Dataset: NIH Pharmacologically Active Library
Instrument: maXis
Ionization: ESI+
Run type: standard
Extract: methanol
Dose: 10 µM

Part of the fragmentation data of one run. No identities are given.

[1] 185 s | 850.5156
(845.4733 55)
(807.9998 100)
(769.4750 69)
(768.4603 92)
(675.9818 59)
(635.9628 62)
(624.7193 61)
(620.8500 58)
(583.8271 75)
(567.3674 49)
(486.2878 59)
(485.2811 56)
(453.9518 49)
(451.9566 54)
(444.7164 51)
(386.2776 58)
(385.2924 48)
(365.4424 59)
(329.9837 52)
(311.0291 70)
(286.1776 54)
(285.1750 77)
(284.1782 52)
(270.1761 56)
(204.1079 55)
(202.1075 66)
(189.0853 59)
(166.1568 62)

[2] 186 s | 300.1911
(228.1179 10)
(227.1384 6)
(217.1295 6)
(216.1226 17)
(210.1172 6)
(203.1106 13)
(202.9181 8)
(202.1070 100)
(177.2186 8)
(174.8077 6)
(159.0635 37)
(145.0498 65)
(124.1191 8)
(123.1164 83)
(121.0642 7)
(115.0404 22)
(110.1298 5)
(104.0957 6)
(104.0643 6)
(103.0955 16)
(102.0905 100)
(99.0937 6)
(99.0428 31)
(95.0880 6)
(92.0644 6)
(74.0563 6)
(66.9132 6)
(61.9501 6)

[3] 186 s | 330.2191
(321.9308 30)
(300.2356 33)
(278.8982 38)
(239.9556 42)
(229.1623 30)
(227.1390 46)
(206.1003 38)
(205.1074 47)
(202.1024 36)
(198.1828 39)
(177.0887 40)
(160.1069 43)
(151.0464 44)
(146.0589 35)
(145.0469 41)
(142.1237 46)
(124.1163 49)
(124.0432 44)
(123.0404 51)
(118.0673 38)
(117.9938 34)
(116.9712 36)
(116.1048 56)
(115.0419 100)
(100.1128 29)
(96.0796 55)
(95.0445 54)
(62.9663 40)

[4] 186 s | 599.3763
(567.3434 28)
(528.8964 28)
(486.4367 31)
(444.1665 34)
(439.1679 30)
(428.9835 37)
(416.2288 28)
(406.3650 46)
(386.2891 35)
(385.8824 29)
(385.2745 50)
(346.2282 29)
(303.2019 30)
(298.2021 59)
(242.9308 35)
(229.9343 28)
(228.1198 56)
(217.1249 27)
(216.1230 34)
(202.1064 52)
(186.0730 41)
(166.1621 35)
(162.9121 31)
(128.1105 28)
(123.1179 100)
(116.0388 30)
(103.0991 59)
(102.0918 70)

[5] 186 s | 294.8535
(285.1822 20)
(280.9328 19)
(228.1631 19)
(216.1229 40)
(203.0996 23)
(202.1080 61)
(184.1295 40)
(179.9582 22)
(170.0747 21)
(163.1357 20)
(162.0723 22)
(161.0679 19)
(159.0609 24)
(145.0488 100)
(143.0910 63)
(140.1519 26)
(133.1537 21)
(126.0597 19)
(124.1193 22)
(123.1165 27)
(116.1053 23)
(115.0654 26)
(115.0361 30)
(102.0912 30)
(101.0240 20)
(100.0411 19)
(99.0463 45)
(50.9264 20)

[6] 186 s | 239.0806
(239.0804 100)
(230.0883 4)
(221.0727 14)
(212.0634 15)
(211.0843 24)
(198.0511 19)
(198.0147 11)
(188.0547 18)
(180.1825 12)
(178.0648 13)
(168.9627 13)
(168.0842 15)
(167.0716 15)
(166.0566 15)
(152.9186 11)
(151.0415 19)
(147.0604 16)
(146.1359 7)
(146.0624 24)
(139.0479 11)
(120.8497 20)
(117.0983 13)
(114.0917 18)

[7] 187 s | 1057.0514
(1055.5353 15)
(1054.6884 18)
(1053.7061 16)
(1052.6963 18)
(1027.9635 19)
(945.9799 24)
(945.0267 30)
(943.9891 100)
(900.0267 16)
(898.0633 20)
(876.7719 15)
(846.3411 31)
(776.0192 15)
(762.1536 23)
(682.7031 21)
(676.8184 18)
(572.6941 17)
(567.3102 23)
(534.3023 28)
(465.8215 21)
(390.3053 18)
(332.8388 14)
(239.0931 16)
(234.9416 20)
(199.0945 23)
(159.0107 19)
(136.0723 70)
(102.0941 22)

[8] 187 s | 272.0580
(270.1854 6)
(256.2336 7)
(208.9216 4)
(201.1358 5)
(171.9696 12)
(170.9624 59)
(170.9349 7)
(169.9888 9)
(169.9667 10)
(168.9633 100)
(168.8230 4)
(167.0716 6)
(148.0526 5)
(145.0488 7)
(141.0204 6)
(123.1117 7)
(123.0587 6)
(122.0671 7)
(121.0379 5)
(114.0981 8)
(99.0462 6)
(90.0436 6)
(85.9106 4)
(70.0275 4)
(68.9391 6)
(64.9833 6)
(64.9400 5)
(62.0190 5)

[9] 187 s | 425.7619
(384.7455 30)
(367.2532 26)
(365.2444 33)
(350.2247 20)
(329.2139 28)
(324.2096 32)
(313.2091 19)
(312.2060 24)
(299.2156 28)
(295.1907 22)
(285.1771 45)
(275.0491 21)
(245.1571 29)
(227.1417 21)
(212.8873 20)
(204.1106 21)
(203.1109 41)
(202.1061 100)
(201.0003 21)
(184.1340 56)
(161.0224 22)
(160.0590 30)
(156.0902 24)
(154.0257 25)
(145.0495 49)
(143.1056 22)
(123.1139 25)
(110.1173 19)

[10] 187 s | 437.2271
(437.2314 100)
(435.2849 20)
(433.9115 6)
(432.8011 6)
(399.7299 3)
(391.2535 27)
(352.1306 14)
(351.9141 19)
(348.1605 22)
(337.1191 27)
(334.2200 20)
(299.9804 13)
(271.1711 21)
(218.0027 24)
(208.9273 20)
(204.9390 31)
(167.0639 27)
(146.1190 21)
(116.1053 17)

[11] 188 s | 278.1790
(259.1570 34)
(258.1823 38)
(252.1368 39)
(228.1215 39)
(216.9313 33)
(204.9787 36)
(203.1183 38)
(203.0995 39)
(202.1082 99)
(199.9378 40)
(188.0601 31)
(183.9153 31)
(171.9636 41)
(159.0673 36)
(146.0516 36)
(145.0499 100)
(143.0960 45)
(143.0770 33)
(140.1400 31)
(124.1318 34)
(124.0874 35)
(123.1149 84)
(121.0247 34)
(115.0354 30)
(102.0900 33)
(101.0249 35)
(99.0699 36)
(69.0862 33)

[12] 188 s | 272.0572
(260.0646 5)
(255.9882 5)
(226.1531 6)
(214.1319 6)
(198.9680 8)
(187.0325 6)
(185.1171 7)
(170.9632 72)
(170.8487 13)
(169.9698 13)
(169.0971 8)
(168.9647 100)
(168.9264 6)
(167.0766 7)
(149.8208 6)
(146.0975 6)
(145.0479 11)
(123.1152 7)
(117.9592 5)
(116.1176 6)
(106.0472 6)
(104.0561 6)
(102.0980 7)
(90.0171 6)
(89.0364 8)
(87.0321 8)
(54.0422 7)
(52.9025 7)

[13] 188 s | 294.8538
(284.1876 11)
(265.9619 7)
(245.1423 12)
(242.1403 7)
(216.1223 23)
(203.1163 10)
(202.1084 83)
(193.1380 14)
(162.0732 9)
(161.0703 9)
(159.0671 25)
(145.9674 7)
(145.0503 63)
(144.0619 12)
(143.0944 22)
(140.1418 7)
(129.1113 9)
(128.0293 7)
(126.0552 7)
(124.1172 7)
(123.1162 83)
(115.0376 14)
(102.0910 100)
(99.0434 22)
(95.0835 11)
(87.1213 9)
(72.0017 7)
(53.0503 7)

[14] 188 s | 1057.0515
(980.5716 20)
(947.0019 13)
(945.0219 16)
(944.9733 22)
(944.1682 19)
(943.9954 100)
(943.9052 15)
(912.3990 12)
(890.5868 16)
(801.5812 20)
(789.1647 14)
(786.8906 16)
(769.7218 13)
(743.1246 19)
(727.8000 17)
(683.8571 21)
(648.8917 31)
(594.8575 17)
(583.9515 19)
(569.4832 12)
(560.2023 14)
(450.7975 24)
(443.3067 17)
(423.2436 21)
(245.1601 19)
(155.0475 16)
(137.0704 15)
(136.0734 39)

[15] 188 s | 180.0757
(178.0674 43)
(164.0674 47)
(162.9907 54)
(160.9895 29)
(155.0623 44)
(153.0684 46)
(152.8250 27)
(152.0581 100)
(151.0487 52)
(150.0426 24)
(141.0581 37)
(136.1050 47)
(135.9263 21)
(128.0541 30)
(123.0412 69)
(100.9909 44)
(98.1134 9)
(52.0418 29)

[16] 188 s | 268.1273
(254.1513 36)
(253.0320 39)
(237.0937 100)
(229.1351 47)
(226.1650 41)
(202.1091 71)
(200.0673 36)
(198.1272 40)
(192.0838 46)
(191.0841 46)
(190.0773 81)
(189.0714 34)
(185.1211 40)
(184.1096 39)
(168.9631 40)
(168.0762 33)
(159.9557 65)
(145.0502 87)
(143.0912 63)
(134.9765 43)
(124.1163 31)
(123.1176 38)
(122.9681 32)
(121.9901 50)
(116.1163 54)
(108.0840 44)
(106.0636 54)
(83.9916 45)

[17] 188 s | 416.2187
(359.7532 17)
(352.7806 15)
(333.0492 16)
(330.9603 22)
(314.0478 23)
(303.1097 18)
(295.2043 21)
(267.2618 19)
(258.9071 24)
(242.1345 30)
(217.1318 34)
(216.1219 100)
(203.0342 19)
(202.1038 30)
(189.9427 18)
(184.1015 22)
(159.0664 45)
(149.0884 19)
(145.0484 40)
(134.8540 21)
(134.0808 21)
(134.0624 23)
(124.0364 18)
(123.1165 21)
(115.0352 17)
(107.9785 21)
(102.0923 25)
(99.0423 19)

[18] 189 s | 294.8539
(285.1822 23)
(284.1829 19)
(245.1420 12)
(227.1373 14)
(216.1271 59)
(203.1060 17)
(202.1058 96)
(193.1406 12)
(185.1022 14)
(184.1287 13)
(184.0909 21)
(160.0666 12)
(159.0641 17)
(154.0356 12)
(146.0546 20)
(145.0482 100)
(143.0960 21)
(139.0983 13)
(133.0710 12)
(128.1048 16)
(126.0625 13)
(123.1178 63)
(116.8722 14)
(115.0381 22)
(103.0880 12)
(102.0912 80)
(99.0462 19)
(94.0903 15)

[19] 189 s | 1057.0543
(949.5154 11)
(946.9903 10)
(944.9810 30)
(944.1102 11)
(943.9856 100)
(893.1254 16)
(842.8070 16)
(826.8486 18)
(782.9153 14)
(771.8884 10)
(762.4230 10)
(724.7538 13)
(673.1315 23)
(616.7007 10)
(567.3434 10)
(546.8151 10)
(530.7152 16)
(520.7755 12)
(468.3595 21)
(451.0641 9)
(257.8643 30)
(241.0607 16)
(191.0526 10)
(155.0872 24)
(136.0719 23)
(135.9681 19)
(135.0021 14)
(102.0881 21)

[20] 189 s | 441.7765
(405.2183 24)
(377.2668 28)
(367.2556 45)
(346.9101 51)
(327.2234 22)
(323.6508 28)
(314.0269 45)
(291.1965 53)
(284.1882 39)
(260.9257 25)
(254.8846 22)
(245.1415 21)
(241.1411 30)
(216.1193 100)
(214.1117 42)
(203.1166 42)
(202.1071 53)
(200.0871 34)
(184.1333 56)
(159.0609 32)
(146.0493 40)
(145.0475 45)
(141.9603 46)
(133.0618 28)
(128.1083 36)
(123.1173 77)
(102.0916 79)
(99.0462 31)

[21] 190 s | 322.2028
(294.9172 43)
(274.1619 55)
(269.0220 46)
(266.0854 43)
(260.1482 41)
(258.1297 52)
(246.1523 43)
(242.8347 51)
(211.0733 55)
(202.1068 63)
(201.0173 55)
(195.0515 59)
(170.9503 42)
(170.0536 43)
(165.1016 63)
(160.0691 48)
(160.0439 43)
(159.0685 51)
(146.1152 78)
(146.0517 45)
(145.0504 93)
(143.0771 51)
(127.0404 41)
(123.1131 66)
(115.0376 52)
(102.0913 40)
(101.0210 64)
(99.0430 100)

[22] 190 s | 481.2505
(479.3905 95)
(479.2598 55)
(478.9679 62)
(449.2635 76)
(352.1321 22)
(352.0634 22)
(336.1879 57)
(326.2125 62)
(298.1974 57)
(248.9582 48)
(216.1230 78)
(192.1243 81)
(189.0058 59)
(187.9947 91)
(172.0816 81)
(156.9418 48)
(154.0899 52)
(119.0382 36)
(99.0799 91)
(92.0129 100)

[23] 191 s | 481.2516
(441.9923 9)
(437.3181 100)
(411.1659 72)
(402.7901 30)
(390.0656 59)
(366.6609 67)
(335.9508 46)
(328.2023 61)
(302.1944 98)
(298.2079 57)
(281.9079 65)
(231.8185 20)
(199.9718 39)
(170.9972 67)
(168.1436 80)
(114.0896 61)

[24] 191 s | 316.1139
(300.0771 44)
(260.0497 72)
(256.8777 44)
(241.0948 35)
(239.0882 51)
(238.1186 40)
(235.2464 39)
(234.0878 45)
(221.0495 44)
(202.1023 100)
(197.0839 56)
(188.1094 35)
(187.0545 45)
(184.0477 38)
(182.0604 37)
(168.1410 43)
(160.0818 60)
(154.0158 36)
(149.1226 40)
(146.0565 53)
(145.0528 36)
(135.0784 43)
(129.0721 57)
(128.0025 37)
(123.8770 52)
(111.0425 50)
(105.0433 47)
(101.0230 46)

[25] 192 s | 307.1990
(247.1338 6)
(243.1313 7)
(241.0051 6)
(228.1191 10)
(227.1481 8)
(217.1220 12)
(216.1223 36)
(203.1143 13)
(202.1071 41)
(198.1819 6)
(184.1638 6)
(165.1017 9)
(159.0658 12)
(155.1344 6)
(146.0541 10)
(145.0500 21)
(126.0530 16)
(124.1202 18)
(124.0410 7)
(123.1178 35)
(121.1022 12)
(116.1061 100)
(115.0376 17)
(102.0903 12)
(99.0422 22)
(92.8568 9)
(90.8880 7)
(86.9134 6)

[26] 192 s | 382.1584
(382.1639 100)
(351.1305 29)
(340.1262 29)
(339.1281 33)
(309.0769 33)
(295.1942 31)
(285.0604 42)
(284.0674 28)
(283.0594 63)
(283.0151 44)
(273.0661 41)
(273.0568 35)
(271.0639 52)
(269.0742 29)
(242.8999 32)
(235.2036 35)
(219.0767 30)
(205.8861 34)
(202.1109 29)
(197.7964 40)
(181.1805 29)
(145.0480 60)
(136.9633 33)
(125.0160 29)
(123.1183 30)
(112.1135 79)
(112.0725 33)
(102.0901 40)

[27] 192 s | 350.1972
(284.1809 12)
(278.9049 10)
(239.0873 10)
(228.1245 18)
(222.1118 27)
(216.1240 71)
(202.1081 96)
(184.1287 16)
(176.0863 10)
(159.0624 13)
(158.0759 10)
(157.1090 11)
(147.0788 11)
(145.0497 60)
(144.1074 15)
(144.0740 10)
(143.0931 100)
(143.0652 13)
(133.0619 11)
(123.1173 38)
(117.0789 12)
(115.0675 12)
(115.0394 11)
(109.9691 11)
(102.0902 19)
(99.0434 16)
(95.0891 14)
(77.9498 15)

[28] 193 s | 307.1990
(247.0775 8)
(246.1291 9)
(229.1443 9)
(228.1209 10)
(217.1269 10)
(216.1222 21)
(204.1135 9)
(202.1057 100)
(200.1449 22)
(182.0415 8)
(169.8539 9)
(165.1017 9)
(163.0264 8)
(146.0541 9)
(145.0486 24)
(142.1193 8)
(123.1158 45)
(121.1475 10)
(116.1060 88)
(115.0384 14)
(107.9517 12)
(104.0928 9)
(102.0911 14)
(101.0273 10)
(99.0437 14)
(95.0927 9)
(90.9962 10)
(55.9016 10)

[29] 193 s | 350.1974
(239.0884 10)
(227.1421 9)
(223.1075 13)
(222.1083 14)
(217.1191 8)
(216.1190 16)
(203.1091 13)
(202.1077 100)
(198.0344 8)
(184.1314 10)
(159.0613 16)
(156.1077 9)
(145.0500 45)
(144.0955 9)
(143.0951 24)
(140.1401 8)
(134.9350 7)
(124.1230 7)
(123.1165 37)
(121.1036 8)
(115.0355 22)
(114.0577 8)
(110.0985 8)
(107.0499 15)
(102.0922 9)
(101.0256 13)
(94.9941 7)
(74.0700 8)

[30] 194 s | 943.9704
(941.6326 37)
(940.8998 63)
(914.2343 53)
(790.3735 100)
(751.5311 86)
(736.7414 37)
(665.0179 75)
(647.3164 70)
(594.7657 68)
(522.0800 39)
(453.4726 23)
(452.0073 9)
(449.8433 30)
(344.9001 32)
(139.0138 37)
(123.0797 9)

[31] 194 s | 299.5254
(284.1815 29)
(246.1304 21)
(228.1150 18)
(216.1260 22)
(204.1091 18)
(202.1066 100)
(184.0960 18)
(169.0999 18)
(159.0641 86)
(156.1002 25)
(155.1344 25)
(154.8692 24)
(150.1012 20)
(146.0547 54)
(145.0489 68)
(144.8131 20)
(143.0961 23)
(136.1167 22)
(123.1191 41)
(123.0454 22)
(122.9064 19)
(116.1068 94)
(111.8872 19)
(105.0698 17)
(101.0208 17)
(99.0465 60)
(96.0874 18)
(95.0862 22)

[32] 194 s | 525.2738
(523.4634 69)
(514.6076 65)
(511.3079 73)
(485.2874 51)
(481.2707 55)
(476.3275 76)
(437.9259 53)
(429.8580 51)
(415.9907 82)
(413.2662 94)
(410.2058 84)
(392.8615 82)
(385.2532 45)
(374.8160 94)
(370.9035 61)
(370.6889 76)
(367.2519 73)
(356.2587 59)
(326.0616 63)
(298.8543 51)
(296.0395 65)
(288.9119 55)
(275.3133 47)
(240.9217 65)
(135.8777 59)
(134.0832 90)
(102.0881 100)
(58.0242 57)

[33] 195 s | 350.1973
(325.2103 24)
(324.2204 24)
(314.8951 28)
(300.0563 35)
(284.1747 23)
(258.8784 36)
(239.0878 51)
(228.1330 28)
(218.1938 26)
(217.1308 27)
(216.1259 30)
(204.1163 34)
(203.1148 58)
(202.1082 94)
(201.8082 28)
(201.0144 35)
(184.1584 26)
(180.9019 28)
(171.0882 38)
(145.0493 100)
(143.0913 34)
(137.9200 25)
(136.9703 25)
(126.0485 33)
(123.1122 30)
(122.8843 32)
(102.0860 30)
(95.0833 29)

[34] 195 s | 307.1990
(228.1240 25)
(223.0629 25)
(218.8617 27)
(216.1276 38)
(202.8671 25)
(202.1099 53)
(193.7693 27)
(192.9915 30)
(189.8084 49)
(181.0787 33)
(167.0304 26)
(157.1414 30)
(156.9767 24)
(147.0564 30)
(146.0541 27)
(145.0490 100)
(139.0090 31)
(134.9465 39)
(131.0673 26)
(128.1082 32)
(124.1208 32)
(123.1180 35)
(122.0539 30)
(116.1063 29)
(102.0896 30)
(102.0237 31)
(99.0581 35)
(99.0435 42)

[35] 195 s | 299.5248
(266.0529 11)
(228.1270 17)
(227.1330 12)
(217.1220 11)
(216.1235 41)
(212.1039 10)
(203.1138 12)
(202.1076 85)
(198.1856 10)
(172.1103 10)
(159.0626 22)
(158.0609 13)
(148.0477 10)
(146.9671 11)
(145.0479 33)
(143.0937 37)
(142.1228 11)
(140.1048 13)
(126.0606 11)
(125.1251 11)
(124.1233 11)
(123.1162 77)
(116.1069 100)
(109.0463 11)
(103.0960 13)
(102.0924 10)
(99.0432 12)
(65.0732 10)

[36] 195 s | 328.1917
(326.1226 17)
(247.9166 19)
(246.1397 18)
(245.1602 17)
(228.1240 15)
(227.1431 19)
(217.1220 33)
(216.1229 25)
(205.1527 15)
(203.1138 16)
(202.1646 19)
(202.1077 100)
(163.0645 21)
(162.0798 17)
(159.0609 22)
(152.0313 14)
(145.0525 30)
(143.0917 43)
(126.0597 21)
(123.1141 18)
(123.0410 25)
(122.1067 15)
(102.0950 19)
(100.9370 15)
(99.0541 21)
(96.0874 20)
(91.9670 20)
(91.0531 17)

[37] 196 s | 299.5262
(252.0580 31)
(246.1616 33)
(228.1270 36)
(217.0193 27)
(216.1198 36)
(215.0333 26)
(202.1041 45)
(173.1537 34)
(160.9870 33)
(159.0643 67)
(152.0313 34)
(143.0937 55)
(142.1239 25)
(140.1412 29)
(125.1652 28)
(124.1252 22)
(123.1145 90)
(123.0741 28)
(122.0583 34)
(116.1068 100)
(115.0675 31)
(115.0381 32)
(102.1242 31)
(102.1082 24)
(102.0904 73)
(101.9493 33)
(99.0407 52)
(88.0882 30)

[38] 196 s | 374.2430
(339.1100 51)
(313.2091 38)
(287.1013 41)
(273.1313 43)
(240.0821 35)
(234.8374 49)
(233.1081 37)
(218.0233 46)
(214.8812 32)
(204.1078 39)
(202.1044 32)
(198.1800 32)
(176.9934 38)
(166.1595 56)
(161.0653 36)
(159.0659 100)
(156.1051 43)
(143.0923 35)
(143.0880 60)
(134.9581 45)
(124.9893 53)
(123.1205 40)
(123.0425 90)
(117.1090 45)
(116.1047 39)
(116.0774 42)
(115.0368 46)
(99.0429 80)

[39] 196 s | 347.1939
(310.1450 63)
(304.1384 49)
(295.9161 86)
(287.9957 71)
(268.0565 92)
(258.9041 39)
(256.2878 8)
(239.1916 71)
(235.0327 83)
(229.0840 51)
(202.1052 71)
(201.0201 56)
(194.1019 95)
(185.0102 56)
(166.1595 53)
(145.0491 93)
(143.0366 68)
(136.9732 100)
(134.0970 59)
(124.1252 51)
(123.1227 47)
(102.0860 63)
(95.0872 69)

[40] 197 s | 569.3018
(548.2402 53)
(530.3209 80)
(518.5613 71)
(503.9846 73)
(488.5461 84)
(484.9278 47)
(463.0163 65)
(450.0712 69)
(441.0385 62)
(402.9937 87)
(399.0040 67)
(382.9750 47)
(374.0379 84)
(342.0449 40)
(320.9744 44)
(284.1747 51)
(272.9866 56)
(271.0006 71)
(267.9001 49)
(257.0722 56)
(247.9605 51)
(245.1571 84)
(175.0736 55)
(171.0231 87)
(160.0464 65)
(154.9435 100)
(152.9432 71)
(98.0582 76)

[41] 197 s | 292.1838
(286.1813 36)
(284.1747 37)
(281.0128 42)
(236.0132 45)
(227.1450 38)
(216.1277 42)
(213.1052 46)
(208.9877 43)
(207.0185 36)
(202.1091 93)
(184.9777 49)
(184.1314 49)
(179.9662 46)
(162.9756 38)
(162.0773 47)
(160.9921 36)
(159.0649 50)
(145.0460 100)
(144.8969 45)
(144.0214 45)
(143.0923 57)
(127.0337 55)
(115.0654 62)
(115.0397 46)
(102.0882 44)
(101.1250 42)
(87.8661 46)
(61.9673 53)

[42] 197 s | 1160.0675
(980.7715 16)
(977.6512 18)
(943.9767 14)
(782.4808 19)
(775.9581 29)
(765.2338 17)
(750.0312 15)
(743.8842 16)
(741.0532 15)
(720.8528 14)
(666.9593 15)
(655.0363 15)
(650.6780 15)
(628.9747 26)
(528.8414 17)
(499.3038 18)
(367.9807 17)
(274.0333 17)
(242.0630 18)
(241.1009 22)
(241.0667 18)
(241.0449 21)
(240.0957 44)
(239.1263 26)
(239.0902 100)
(182.0522 17)
(181.0440 19)
(163.1916 18)

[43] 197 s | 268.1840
(268.1875 37)
(235.0266 33)
(185.1049 29)
(177.0903 33)
(174.9867 28)
(170.0796 28)
(166.0697 27)
(161.0982 29)
(159.0798 52)
(158.0934 29)
(148.0758 31)
(147.0806 27)
(145.0486 100)
(144.0515 32)
(133.0650 89)
(132.0924 33)
(129.0788 29)
(128.0567 31)
(123.1139 27)
(121.0649 49)
(116.1058 27)
(116.0605 30)
(110.8747 32)
(105.0675 88)
(103.0600 27)
(102.0894 25)
(98.0937 43)
(97.9912 25)

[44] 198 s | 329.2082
(295.1976 40)
(253.1367 35)
(245.1540 27)
(235.0205 29)
(218.0997 27)
(216.1261 38)
(204.9561 42)
(202.1149 52)
(202.1071 29)
(202.0993 32)
(201.0427 33)
(192.9777 36)
(189.9729 29)
(168.9653 35)
(164.9814 42)
(159.0684 35)
(145.0450 39)
(133.0618 38)
(127.8898 35)
(123.1117 53)
(123.0379 78)
(116.1083 71)
(102.0941 100)
(100.9950 37)
(100.0471 44)
(99.0442 33)
(98.0366 27)
(87.0916 27)

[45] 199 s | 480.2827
(449.2736 89)
(448.2733 84)
(436.9767 52)
(418.2510 100)
(386.2374 66)
(372.2540 54)
(355.2112 69)
(354.1971 86)
(348.9483 62)
(312.1884 67)
(298.0977 62)
(297.1638 55)
(296.1730 56)
(243.1356 53)
(233.1325 54)
(232.0880 64)
(226.1203 91)
(212.0808 55)
(202.1193 68)
(201.9355 62)
(185.1348 58)
(179.0782 59)
(174.1268 56)
(169.0998 56)
(167.0999 52)
(166.1211 52)
(157.0117 52)
(121.0642 60)

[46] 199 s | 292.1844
(284.1882 20)
(272.9241 24)
(216.1230 19)
(210.9518 23)
(203.1109 23)
(202.1075 56)
(189.9785 26)
(189.0468 20)
(171.1953 26)
(169.0947 26)
(159.0585 24)
(156.0927 20)
(146.0530 29)
(145.0695 19)
(145.0500 29)
(143.0947 32)
(141.1480 25)
(140.9306 25)
(135.9937 22)
(130.9785 25)
(126.0530 25)
(123.1160 44)
(115.9681 28)
(115.0387 36)
(110.9711 22)
(102.0917 100)
(100.0451 30)
(99.0442 25)

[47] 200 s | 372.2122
(354.1542 29)
(332.1093 32)
(329.1489 30)
(324.2204 30)
(302.1839 28)
(271.1678 28)
(260.1546 30)
(259.0706 31)
(258.1105 29)
(239.0800 37)
(230.9556 40)
(230.0671 32)
(218.9176 38)
(217.0516 31)
(217.0193 29)
(203.1194 27)
(202.1060 100)
(197.1391 47)
(159.0609 38)
(143.0937 42)
(139.0396 34)
(135.9774 29)
(135.1154 30)
(123.1183 53)
(102.0981 49)
(99.0406 38)
(95.0833 42)
(95.0484 34)

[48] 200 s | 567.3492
(567.3572 100)
(526.3087 19)
(498.4774 17)
(487.2711 30)
(486.2907 32)
(485.2880 77)
(455.7939 17)
(343.0026 23)
(339.7408 21)
(285.1817 89)
(284.1924 53)
(284.1445 22)
(246.1616 19)
(228.1270 18)
(227.1342 21)
(225.1844 18)
(224.0032 19)
(203.0911 19)
(202.1036 76)
(184.8725 17)
(184.0887 19)
(177.0543 19)
(167.1625 17)
(166.1558 54)
(151.9798 17)
(123.1165 26)
(110.0922 28)
(95.1008 21)

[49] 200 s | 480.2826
(410.6775 91)
(404.2813 80)
(404.1452 69)
(390.2292 64)
(370.9648 58)
(359.1949 63)
(354.2000 61)
(337.1978 63)
(328.1854 58)
(323.1855 64)
(287.1755 69)
(269.1656 69)
(223.1045 61)
(221.0342 80)
(216.1406 100)
(214.1758 69)
(213.1488 64)
(209.1259 77)
(192.0939 55)
(189.1371 61)
(184.1854 72)
(178.9450 81)
(168.1048 75)
(160.1069 55)
(139.0889 61)
(138.0836 88)
(136.0772 63)
(108.0802 63)

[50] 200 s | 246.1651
(242.9277 47)
(212.9280 54)
(171.1038 36)
(161.0401 35)
(158.9379 49)
(146.0637 48)
(145.0508 100)
(144.9041 31)
(140.0035 32)
(120.0564 99)
(106.1026 42)
(96.0816 48)
(95.0930 60)
(85.9180 40)

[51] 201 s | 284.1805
(245.1477 32)
(239.0931 32)
(234.9411 23)
(228.1420 34)
(222.1304 30)
(219.0885 28)
(211.0790 38)
(208.9273 25)
(207.0329 28)
(203.1138 32)
(199.1226 36)
(196.1008 30)
(187.1796 25)
(182.9288 26)
(151.9798 34)
(147.1288 22)
(147.0950 37)
(145.0500 59)
(144.0644 30)
(143.0942 100)
(127.0494 28)
(126.0552 33)
(123.1161 77)
(115.0718 39)
(108.0944 27)
(103.0516 39)
(99.0418 28)
(95.0872 32)
